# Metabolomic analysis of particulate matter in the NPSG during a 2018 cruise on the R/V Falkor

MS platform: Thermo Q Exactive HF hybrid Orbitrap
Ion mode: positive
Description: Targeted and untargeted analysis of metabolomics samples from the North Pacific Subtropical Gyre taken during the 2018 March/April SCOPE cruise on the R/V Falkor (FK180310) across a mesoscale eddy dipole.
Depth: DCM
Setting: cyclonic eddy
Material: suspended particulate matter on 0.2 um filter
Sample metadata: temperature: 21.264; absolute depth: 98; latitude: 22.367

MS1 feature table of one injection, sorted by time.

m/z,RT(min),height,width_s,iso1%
553.313,21.05,1.3e5,5,-
740.818,21.07,2.2e5,36,-
231.116,21.07,1.8e5,8,-
616.816,21.07,1.8e5,36,-
874.805,21.07,1.7e5,7,-
532.834,21.07,1.6e5,21,-
821.764,21.07,1.4e5,9,-
455.865,21.08,2.6e5,39,-
571.349,21.08,2.5e5,49,-
475.875,21.08,2.0e5,9,-
857.740,21.10,1.9e5,22,-
214.940,21.10,1.2e5,10,-
795.739,21.11,2.0e5,11,-
730.296,21.11,1.6e5,11,-
186.957,21.12,2.4e5,26,-
294.952,21.12,1.7e5,6,-
215.093,21.12,1.2e5,7,-
422.871,21.12,1.1e5,9,-
747.798,21.12,9.9e4,5,-
780.714,21.14,2.4e5,15,-
506.874,21.14,2.2e5,7,-
647.783,21.14,2.1e5,39,-
615.313,21.14,1.7e5,16,-
710.286,21.14,1.5e5,8,-
233.991,21.14,1.3e5,9,-
586.785,21.14,1.1e5,7,-
666.822,21.15,1.8e5,39,-
227.937,21.15,1.6e5,20,-
254.932,21.15,1.6e5,46,-
765.743,21.15,1.6e5,11,-
782.737,21.15,1.3e5,10,-
841.772,21.17,2.5e5,18,-
688.304,21.17,2.2e5,26,-
668.295,21.17,1.9e5,5,-
275.940,21.17,1.9e5,15,-
100.025,21.17,1.6e5,14,-
562.332,21.17,1.4e5,11,-
273.737,21.17,1.2e5,6,-
540.349,21.18,2.1e5,11,-
372.894,21.18,1.9e5,27,-
881.791,21.18,1.7e5,13,-
145.980,21.18,1.6e5,19,-
820.731,21.18,1.4e5,4,-
357.909,21.20,2.7e5,30,-
248.931,21.20,2.4e5,23,-
629.844,21.20,2.3e5,11,-
876.277,21.20,2.1e5,32,-
498.357,21.20,1.5e5,6,-
136.950,21.20,1.2e5,7,-
82.014,21.20,1.1e5,11,-
127.970,21.21,2.6e5,24,-
594.832,21.21,2.3e5,50,-
613.780,21.21,1.5e5,21,-
582.340,21.23,2.4e5,39,-
845.778,21.23,2.1e5,5,-
750.804,21.23,2.0e5,20,-
549.806,21.23,2.0e5,22,-
315.907,21.23,1.9e5,45,-
646.313,21.23,1.9e5,36,-
569.816,21.23,1.7e5,9,-
888.742,21.23,1.7e5,7,-
447.348,21.23,1.6e5,17,-
73.065,21.23,1.2e5,11,-
374.893,21.23,1.2e5,6,-
677.313,21.24,2.6e5,13,-
737.781,21.24,2.4e5,15,-
736.749,21.24,2.2e5,32,-
821.762,21.24,1.9e5,5,-
386.888,21.24,1.6e5,8,-
851.290,21.24,1.4e5,14,-
214.940,21.24,1.3e5,7,-
532.834,21.26,1.9e5,17,-
553.312,21.26,1.5e5,7,-
443.905,21.26,1.3e5,25,-
98.072,21.26,9.5e4,7,-
790.824,21.27,2.7e5,28,-
253.932,21.27,1.9e5,41,-
772.286,21.29,2.1e5,19,-
638.798,21.29,2.1e5,19,-
514.834,21.29,1.7e5,19,-
857.739,21.29,1.4e5,4,-
236.072,21.30,2.7e5,20,-
874.305,21.30,2.6e5,10,-
706.842,21.30,2.6e5,31,-
423.880,21.30,2.3e5,26,-
613.841,21.30,1.9e5,22,-
591.798,21.30,1.6e5,8,-
560.860,21.30,1.5e5,5,-
820.791,21.30,1.5e5,12,-
726.791,21.32,2.5e5,16,-
845.277,21.32,2.1e5,23,-
540.349,21.32,2.0e5,12,-
730.796,21.32,1.6e5,7,-
558.825,21.32,1.3e5,13,-
401.899,21.32,1.2e5,14,-
94.546,21.33,2.0e5,14,-
694.319,21.33,2.0e5,7,-
719.805,21.33,1.4e5,10,-
275.940,21.33,1.4e5,13,-
759.763,21.33,1.3e5,12,-
